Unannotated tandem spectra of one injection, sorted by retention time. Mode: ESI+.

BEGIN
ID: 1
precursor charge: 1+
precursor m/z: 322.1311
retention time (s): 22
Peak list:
70.0658/3
84.0814/3
160.0757/22
174.0911/6
175.1196/3
202.0864/16
248.1193/3
276.1131/13
304.1079/100
304.1345/5
END

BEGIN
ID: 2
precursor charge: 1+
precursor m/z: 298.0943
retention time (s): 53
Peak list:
61.0114/6
97.0291/4
136.0619/100
145.0317/4
153.0423/4
160.0396/3
166.0500/8
178.0501/4
208.0605/3
262.0707/8
280.0814/12
298.0934/24
END

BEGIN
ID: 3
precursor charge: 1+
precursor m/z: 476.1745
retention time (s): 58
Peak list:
116.0710/4
137.0599/38
163.0755/4
181.0652/10
187.0749/7
189.0906/29
203.1066/7
213.0918/8
216.1234/5
231.1017/100
249.0586/13
249.1593/4
297.1832/3
337.1444/23
355.1552/3
387.1301/4
END

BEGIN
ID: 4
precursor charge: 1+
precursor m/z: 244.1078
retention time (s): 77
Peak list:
84.0812/12
86.0970/11
136.0756/6
136.8919/5
244.1082/100
END

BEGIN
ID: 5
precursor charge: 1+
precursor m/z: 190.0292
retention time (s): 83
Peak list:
160.0924/14
161.0904/6
162.0551/100
169.0968/9
170.0966/4
END

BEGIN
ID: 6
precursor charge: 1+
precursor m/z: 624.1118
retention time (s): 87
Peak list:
61.9883/4
116.9867/5
123.1266/4
142.0400/4
181.8139/4
208.0284/92
226.0387/54
251.0833/5
252.0186/31
270.0290/70
337.7546/4
341.0805/21
359.0924/9
367.0605/17
371.3362/5
385.0710/100
403.0819/20
429.0620/62
447.0718/25
592.4354/5
END

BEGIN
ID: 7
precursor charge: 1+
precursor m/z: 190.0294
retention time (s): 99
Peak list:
160.0914/9
161.0903/5
162.0550/100
169.0976/4
172.0401/7
181.0338/3
END

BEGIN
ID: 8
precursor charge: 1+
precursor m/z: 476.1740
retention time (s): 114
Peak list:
72.0816/5
125.1052/3
137.0600/30
153.0792/3
181.0650/15
187.0767/6
189.0914/26
193.0320/4
203.1062/6
213.0914/10
231.1018/100
309.1117/6
337.1458/20
355.1514/4
369.1177/5
END

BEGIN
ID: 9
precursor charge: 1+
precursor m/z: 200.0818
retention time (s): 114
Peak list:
86.0970/25
154.0322/15
158.0269/8
200.0825/100
END

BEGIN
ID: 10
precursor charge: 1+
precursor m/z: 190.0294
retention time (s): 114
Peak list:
160.0920/17
161.0907/11
162.0551/100
169.0962/7
172.0388/5
END

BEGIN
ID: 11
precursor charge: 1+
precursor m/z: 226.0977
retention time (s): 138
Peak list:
148.0393/21
153.0425/16
166.0501/100
208.0064/38
208.0605/19
226.0978/18
END

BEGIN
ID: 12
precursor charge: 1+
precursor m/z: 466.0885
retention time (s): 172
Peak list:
70.0661/5
72.0818/4
84.0816/3
86.0970/10
120.0817/4
133.0657/5
195.0474/3
202.0847/5
291.1957/3
312.0884/3
384.0617/3
412.0564/19
430.0648/46
448.0760/100
466.0864/6
END

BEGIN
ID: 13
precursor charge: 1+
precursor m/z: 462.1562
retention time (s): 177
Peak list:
70.0658/5
72.0814/3
86.0970/6
124.0758/3
136.0760/3
149.0600/10
208.0291/5
266.0809/5
294.0761/43
312.0861/12
322.1045/3
444.1442/93
462.1541/100
END

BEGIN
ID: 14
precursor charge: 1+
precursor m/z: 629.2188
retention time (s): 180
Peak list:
70.0659/8
72.0815/5
86.0971/10
120.0813/5
123.0444/3
137.0598/100
162.0550/9
166.0504/8
179.0705/19
180.0654/15
180.1024/7
193.0872/4
222.0771/4
284.0921/4
314.1019/12
340.1173/4
358.1287/92
461.1330/4
END

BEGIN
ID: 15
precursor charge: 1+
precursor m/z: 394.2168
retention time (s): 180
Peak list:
124.0759/12
180.1020/100
303.1704/42
END

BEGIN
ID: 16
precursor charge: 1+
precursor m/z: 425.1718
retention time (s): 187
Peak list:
280.0606/32
298.0711/100
300.1340/15
END

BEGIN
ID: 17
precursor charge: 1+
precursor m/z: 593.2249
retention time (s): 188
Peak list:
70.0658/5
86.0970/5
120.0809/3
124.0761/4
138.0915/4
170.0271/11
172.0063/17
177.0549/5
180.1021/4
299.1028/39
317.1133/100
322.0746/8
END

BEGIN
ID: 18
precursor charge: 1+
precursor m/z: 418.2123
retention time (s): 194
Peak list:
120.0811/5
122.0273/7
133.0650/21
165.0371/4
235.1231/4
294.1364/100
418.2129/20
END

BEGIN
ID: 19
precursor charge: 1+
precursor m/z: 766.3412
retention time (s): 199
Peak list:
124.0759/4
180.1020/31
202.0838/14
267.0740/4
303.1700/10
313.1524/5
321.0846/12
325.1522/8
327.0947/4
339.0935/72
464.1795/100
END

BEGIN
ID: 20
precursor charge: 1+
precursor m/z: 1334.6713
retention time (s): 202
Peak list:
124.0760/9
180.1020/100
303.1704/47
317.1131/13
343.1655/54
442.1975/8
466.2356/3
591.3181/11
END

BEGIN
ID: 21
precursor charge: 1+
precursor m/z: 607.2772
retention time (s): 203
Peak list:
124.0760/7
166.0863/4
180.1020/100
299.1031/5
303.1703/33
317.1133/13
END

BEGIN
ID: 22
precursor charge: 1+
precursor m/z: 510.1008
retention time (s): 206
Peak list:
94.0531/57
95.0609/23
123.0448/3
124.0759/5
157.0070/3
161.1324/4
167.0730/7
169.0888/3
180.1025/5
182.0844/3
184.0873/34
185.0955/11
234.0460/15
249.0568/100
255.2112/3
259.1101/4
260.1183/24
261.1263/11
266.0358/37
276.1143/6
291.0994/4
292.1078/11
326.0969/5
340.0750/7
353.1807/3
END

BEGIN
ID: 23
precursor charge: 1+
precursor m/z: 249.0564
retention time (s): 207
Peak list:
67.0425/5
94.0531/100
110.0479/14
156.0111/3
184.0871/30
185.0951/6
249.0568/35
END

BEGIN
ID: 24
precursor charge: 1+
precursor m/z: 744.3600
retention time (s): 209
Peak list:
124.0759/10
180.1020/100
303.1704/37
317.1132/12
442.1974/3
END

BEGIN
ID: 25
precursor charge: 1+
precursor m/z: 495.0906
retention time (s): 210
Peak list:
67.0424/5
94.0532/44
95.0609/3
138.0912/3
168.0682/4
169.0762/90
170.0836/3
197.0833/6
233.0381/27
266.0361/4
272.1058/48
273.1137/6
274.1222/6
276.0882/4
288.1023/6
304.0956/69
305.1035/6
306.1115/7
365.1518/5
367.1658/13
370.0727/5
413.1189/3
414.3365/3
431.1294/14
495.0909/100
END

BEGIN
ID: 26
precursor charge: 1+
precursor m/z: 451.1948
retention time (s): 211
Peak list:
107.0495/27
108.0528/8
124.0760/4
133.0650/66
134.0683/28
154.0501/3
180.0652/5
181.0689/4
268.0972/8
269.1002/16
274.2260/3
275.2275/3
286.1074/79
287.1108/100
432.3378/14
433.1180/4
433.3399/6
END

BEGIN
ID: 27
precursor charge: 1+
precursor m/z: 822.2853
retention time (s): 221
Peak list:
145.0285/26
177.0548/100
283.0711/15
301.0820/26
317.1137/5
319.0926/48
421.1392/13
439.1501/11
END

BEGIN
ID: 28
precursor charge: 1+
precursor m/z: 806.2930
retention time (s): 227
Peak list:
70.0663/6
86.0975/9
96.0344/7
114.0546/6
145.0290/19
147.0443/39
173.1576/7
177.0551/44
297.0872/14
315.0972/48
333.1083/100
391.1303/34
409.1398/46
421.1409/54
439.1498/71
653.8967/10
722.5862/8
END

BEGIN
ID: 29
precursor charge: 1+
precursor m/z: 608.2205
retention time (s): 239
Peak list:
107.0497/8
124.0641/6
124.0765/6
166.0860/15
180.1030/9
198.0227/3
214.0976/52
228.1133/35
269.1168/6
286.1185/65
287.1264/29
288.1480/9
301.1546/58
302.1579/42
303.1703/3
410.1967/6
485.1490/100
590.1819/6
END

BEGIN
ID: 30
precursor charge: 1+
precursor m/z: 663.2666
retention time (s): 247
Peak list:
146.0581/15
175.9493/4
202.0840/100
220.1333/4
233.7996/3
248.1289/6
281.1614/7
289.1538/7
301.1549/11
312.7262/3
313.8644/4
325.1523/43
357.3559/4
479.8404/4
495.9857/4
END

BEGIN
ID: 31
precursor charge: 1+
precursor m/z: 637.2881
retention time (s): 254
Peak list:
146.0579/13
184.0735/3
202.0840/100
281.1620/5
325.1523/58
END

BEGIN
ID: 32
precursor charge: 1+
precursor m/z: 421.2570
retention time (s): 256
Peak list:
57.0706/4
67.0549/5
69.0706/10
71.0501/5
81.0703/12
85.9696/4
93.0706/6
95.0860/13
97.1018/10
105.0705/8
107.0859/7
109.1013/8
111.0445/4
111.1168/5
119.0858/9
121.1014/7
122.0276/6
123.1170/5
127.8439/4
130.9272/4
133.1015/8
147.1170/5
149.1329/6
157.1013/6
199.1488/5
246.2306/5
263.2366/6
283.1712/5
334.2041/5
338.0635/6
367.2249/9
367.3611/5
403.0750/13
403.2480/13
410.4062/5
421.2564/100
END

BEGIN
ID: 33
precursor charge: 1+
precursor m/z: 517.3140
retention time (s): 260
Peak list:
79.0548/5
81.0703/7
95.0860/7
109.1012/10
134.0367/6
137.0588/5
142.9389/18
177.0545/6
207.1028/6
247.2369/6
257.7655/6
319.1171/6
418.4839/6
458.5588/6
499.3005/12
517.3127/100
END

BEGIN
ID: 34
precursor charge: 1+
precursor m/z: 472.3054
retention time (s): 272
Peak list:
81.0705/6
95.0862/5
107.0497/4
109.1017/4
121.0648/19
132.0447/3
134.0603/14
149.0599/12
153.0419/5
160.0396/8
178.0499/48
196.0605/100
232.1338/4
301.1533/5
324.1241/7
347.1758/5
413.2372/4
431.2462/5
454.2965/3
472.3115/51
END

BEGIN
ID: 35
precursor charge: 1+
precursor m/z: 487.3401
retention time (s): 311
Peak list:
67.0549/5
81.0439/5
81.0705/12
95.0860/13
109.1016/7
129.1381/6
133.1010/7
243.1762/6
469.3296/9
487.3423/100
END

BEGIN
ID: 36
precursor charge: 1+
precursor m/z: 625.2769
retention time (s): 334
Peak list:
239.1406/58
257.1514/100
258.1585/13
294.0866/11
END

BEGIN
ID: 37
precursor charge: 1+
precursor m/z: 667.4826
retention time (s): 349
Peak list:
124.9978/5
179.0213/5
321.2107/56
339.2209/100
345.2370/17
357.2323/57
369.1353/6
375.2449/8
667.4810/12
END

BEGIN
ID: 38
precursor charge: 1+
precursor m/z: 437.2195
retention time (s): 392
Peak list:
131.0004/22
140.9846/14
143.0006/23
145.0159/16
153.0214/17
157.0161/31
167.0371/23
169.0160/27
171.0322/25
172.9745/22
173.0108/14
174.9906/23
181.0519/36
183.0317/23
185.0110/25
187.0267/20
190.9851/22
195.0316/20
195.0683/25
197.0470/13
199.0273/47
201.0421/17
209.0474/22
209.0841/21
213.0428/19
223.0628/16
227.0220/17
237.1156/19
241.0380/19
269.0320/48
283.0471/29
297.0630/23
325.0954/13
349.2032/22
377.1961/14
437.2198/100
END

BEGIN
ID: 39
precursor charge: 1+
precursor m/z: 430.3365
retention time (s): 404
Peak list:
67.0548/13
67.9797/5
69.0707/9
81.0704/17
83.0862/8
95.0862/22
109.1018/7
120.0811/100
121.1020/6
166.0864/98
265.2035/5
END

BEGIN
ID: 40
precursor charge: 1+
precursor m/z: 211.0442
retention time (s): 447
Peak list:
99.0065/4
117.9323/4
119.9578/8
145.0094/4
150.0671/7
151.0120/15
151.0700/6
152.0069/100
168.0773/34
169.0805/24
194.0183/4
END

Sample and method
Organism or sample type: Homo sapiens
Mass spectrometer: Q Exactive
Run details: extract: methanol-water (1:1); clinical group: rheumatoid arthritis; treatment: anti-inflammatory diet; material: feces; method: C18 reverse phase, ESI positive, Q Exactive; time: visit T1
Study: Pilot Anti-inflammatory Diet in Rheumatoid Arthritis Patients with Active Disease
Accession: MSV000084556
